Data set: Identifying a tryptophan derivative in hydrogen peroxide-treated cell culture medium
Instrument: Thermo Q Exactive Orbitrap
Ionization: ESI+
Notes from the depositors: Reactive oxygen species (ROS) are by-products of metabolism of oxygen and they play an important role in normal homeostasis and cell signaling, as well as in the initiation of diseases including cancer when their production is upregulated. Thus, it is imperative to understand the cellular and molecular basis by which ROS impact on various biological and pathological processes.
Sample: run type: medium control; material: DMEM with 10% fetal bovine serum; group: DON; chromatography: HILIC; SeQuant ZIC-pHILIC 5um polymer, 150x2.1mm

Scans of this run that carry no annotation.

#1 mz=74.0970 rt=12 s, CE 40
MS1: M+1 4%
 mass/charge    Abundance
-------------------------
      74.097          100
      57.071            2
      56.050            1
      51.975            1

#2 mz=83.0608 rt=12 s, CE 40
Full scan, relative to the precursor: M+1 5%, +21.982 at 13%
 mass/charge    Abundance
-------------------------
      83.061          100
      51.293           87
      53.110           61
      66.716           58
      52.439           54

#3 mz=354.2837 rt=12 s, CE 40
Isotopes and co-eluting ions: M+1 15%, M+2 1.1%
 mass/charge    Abundance
-------------------------
     103.075          100
     284.961           95
     314.247           94
     106.080           81

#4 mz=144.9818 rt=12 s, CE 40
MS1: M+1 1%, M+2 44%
 mass/charge    Abundance
-------------------------
     121.966          100
      62.930           82
     144.982           76
     116.003           49
     102.124           42

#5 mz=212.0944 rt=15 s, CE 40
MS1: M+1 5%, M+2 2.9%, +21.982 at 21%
 mass/charge    Abundance
-------------------------
     212.095          100
      62.119           11
      68.211           11
      79.437           10
      67.688            9
      53.563            9

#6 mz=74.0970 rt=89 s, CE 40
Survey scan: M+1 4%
 mass/charge    Abundance
-------------------------
      74.097          100
      68.969            2
      62.446            2
      51.292            2
      53.058            2
      53.444            2

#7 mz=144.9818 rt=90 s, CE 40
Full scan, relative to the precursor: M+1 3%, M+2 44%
 mass/charge    Abundance
-------------------------
     121.966          100
      62.930           55
     142.990           22

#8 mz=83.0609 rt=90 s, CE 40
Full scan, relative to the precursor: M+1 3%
 mass/charge    Abundance
-------------------------
      53.938          100
      55.981           97
      71.038           91
      75.971           89
      74.082           81
      77.933           80
      65.025           78
      56.908           78
      69.030           75

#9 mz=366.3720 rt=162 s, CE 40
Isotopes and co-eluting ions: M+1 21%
 mass/charge    Abundance
-------------------------
      54.445          100
     195.289           91
     113.486           79
     108.160           77
     119.369           73
      78.270           73

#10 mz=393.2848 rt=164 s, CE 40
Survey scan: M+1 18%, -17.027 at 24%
 mass/charge    Abundance
-------------------------
     376.258          100
      57.071           16
     194.186            7
     238.087            7
     129.041            6

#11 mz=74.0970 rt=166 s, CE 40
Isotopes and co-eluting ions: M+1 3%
 mass/charge    Abundance
-------------------------
      74.097          100
      56.547            2
      56.309            2

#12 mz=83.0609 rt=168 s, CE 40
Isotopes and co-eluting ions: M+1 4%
 mass/charge    Abundance
-------------------------
      66.103          100
      66.573           78

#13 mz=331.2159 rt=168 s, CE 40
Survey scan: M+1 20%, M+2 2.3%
 mass/charge    Abundance
-------------------------
     331.217          100
     216.854           34
     158.096            9
     285.138            6
     171.104            5
     133.843            5
     202.139            4
     186.933            4

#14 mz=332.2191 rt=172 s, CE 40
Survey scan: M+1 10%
 mass/charge    Abundance
-------------------------
     332.220          100
     210.983            5
     302.173            5
     157.082            5
     295.737            4

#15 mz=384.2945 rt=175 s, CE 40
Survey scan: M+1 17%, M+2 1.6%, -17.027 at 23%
 mass/charge    Abundance
-------------------------
     215.989          100
      59.050           63
     367.267           53
     215.963           23
     133.828           14
     133.842           11
     132.891           10

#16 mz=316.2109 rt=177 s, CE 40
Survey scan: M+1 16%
 mass/charge    Abundance
-------------------------
     218.970          100
     316.211           51
     102.092           45
     157.082           26
     189.219           25
     226.204           24
     235.130           21
      50.061           18
      68.967           17

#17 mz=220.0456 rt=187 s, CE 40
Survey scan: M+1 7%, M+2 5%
 mass/charge    Abundance
-------------------------
     130.032          100
     202.123           40
     176.118           29
      83.086           27
     157.077           25

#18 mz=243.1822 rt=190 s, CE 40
 mass/charge    Abundance
-------------------------
     226.179          100
     219.024           47
     163.148           10
      82.010            8

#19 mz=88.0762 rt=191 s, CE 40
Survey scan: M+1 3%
 mass/charge    Abundance
-------------------------
      88.076          100
      70.066           33
      62.814           16
      58.400           16
      60.447           15
      63.426           15
      66.735           14

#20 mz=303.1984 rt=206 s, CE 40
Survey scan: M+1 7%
 mass/charge    Abundance
-------------------------
     279.263          100
     303.200           91
     113.035           82
     184.839           77
      66.962           65
     116.153           65

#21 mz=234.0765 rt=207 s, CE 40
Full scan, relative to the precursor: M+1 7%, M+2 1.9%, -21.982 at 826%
 mass/charge    Abundance
-------------------------
     234.076          100
     144.993           69
     221.213           63
     112.073           27
     171.101           24
     226.199           23
      74.104           20

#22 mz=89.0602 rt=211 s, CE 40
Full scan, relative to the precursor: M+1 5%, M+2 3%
 mass/charge    Abundance
-------------------------
      78.195          100
      72.161          100
      58.065           95
      83.382           84

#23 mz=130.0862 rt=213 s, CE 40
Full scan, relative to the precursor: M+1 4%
 mass/charge    Abundance
-------------------------
      88.359          100
      78.271           78
      79.409           78
      93.000           77
      65.198           76

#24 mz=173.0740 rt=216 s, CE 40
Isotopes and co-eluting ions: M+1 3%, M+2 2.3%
 mass/charge    Abundance
-------------------------
     173.074          100
     100.076           23
      90.886           18

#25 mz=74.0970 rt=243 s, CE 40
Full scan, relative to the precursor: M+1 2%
 mass/charge    Abundance
-------------------------
      74.097          100
      69.640            3
      69.787            2

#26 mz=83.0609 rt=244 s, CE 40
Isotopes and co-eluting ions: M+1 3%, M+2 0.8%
 mass/charge    Abundance
-------------------------
      66.556          100
      62.657           84
      63.807           82
      59.837           79
      53.630           76

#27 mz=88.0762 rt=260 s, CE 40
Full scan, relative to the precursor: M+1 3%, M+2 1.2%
 mass/charge    Abundance
-------------------------
      72.045          100
      51.291            2
      62.728            2
      68.859            2
      53.316            2

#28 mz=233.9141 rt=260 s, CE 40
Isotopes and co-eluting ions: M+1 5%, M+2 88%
 mass/charge    Abundance
-------------------------
     144.993          100
     218.758           39
     210.899           32
     187.883           27
     112.074           21
      62.930            8

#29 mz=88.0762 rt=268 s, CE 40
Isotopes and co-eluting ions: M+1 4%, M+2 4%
 mass/charge    Abundance
-------------------------
      88.076          100
      70.066           35
      84.193            3

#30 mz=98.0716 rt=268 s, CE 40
 mass/charge    Abundance
-------------------------
      56.549          100
      98.072           98
      58.584           94
      67.481           84
      87.542           78

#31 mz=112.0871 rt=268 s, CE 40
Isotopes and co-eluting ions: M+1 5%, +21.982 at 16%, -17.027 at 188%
 mass/charge    Abundance
-------------------------
      65.934          100
      56.531           85

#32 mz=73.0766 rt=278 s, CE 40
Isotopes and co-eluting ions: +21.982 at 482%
 mass/charge    Abundance
-------------------------
      56.050          100
      73.076           60
      58.436           40

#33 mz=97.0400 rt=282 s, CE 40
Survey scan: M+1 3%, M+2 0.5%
 mass/charge    Abundance
-------------------------
      97.040          100
      69.045           54
      95.343            5

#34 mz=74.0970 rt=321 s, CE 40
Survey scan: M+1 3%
 mass/charge    Abundance
-------------------------
      74.097          100
      61.807            3
      60.141            3
      67.405            2

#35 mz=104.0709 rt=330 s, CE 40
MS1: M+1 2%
 mass/charge    Abundance
-------------------------
      72.751          100

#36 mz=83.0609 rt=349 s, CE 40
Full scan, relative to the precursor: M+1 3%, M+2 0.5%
 mass/charge    Abundance
-------------------------
      60.221          100
      54.670           93
      59.187           92

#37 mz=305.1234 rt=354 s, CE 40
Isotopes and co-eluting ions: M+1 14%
 mass/charge    Abundance
-------------------------
     217.230          100
     112.087           58
     113.091           44
     217.205           41
     289.101           33
     157.080           24
      60.025           22
     186.879           21
      95.983           19

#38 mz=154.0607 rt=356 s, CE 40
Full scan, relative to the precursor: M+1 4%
 mass/charge    Abundance
-------------------------
     154.061          100
      87.348           13
     150.352           12
     107.266           12
      51.685           11
     121.441           11

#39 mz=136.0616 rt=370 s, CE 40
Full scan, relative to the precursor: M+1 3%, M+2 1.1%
 mass/charge    Abundance
-------------------------
     136.062          100
     119.036           12
      69.812            5
      86.586            5
      83.211            4
      74.375            4
      88.374            4
      60.661            4
      76.684            4

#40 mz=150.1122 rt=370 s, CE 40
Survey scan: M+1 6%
 mass/charge    Abundance
-------------------------
      62.660          100
      88.358           96
     133.105           78
      52.698           72
     119.588           71
      95.695           65
     124.551           63
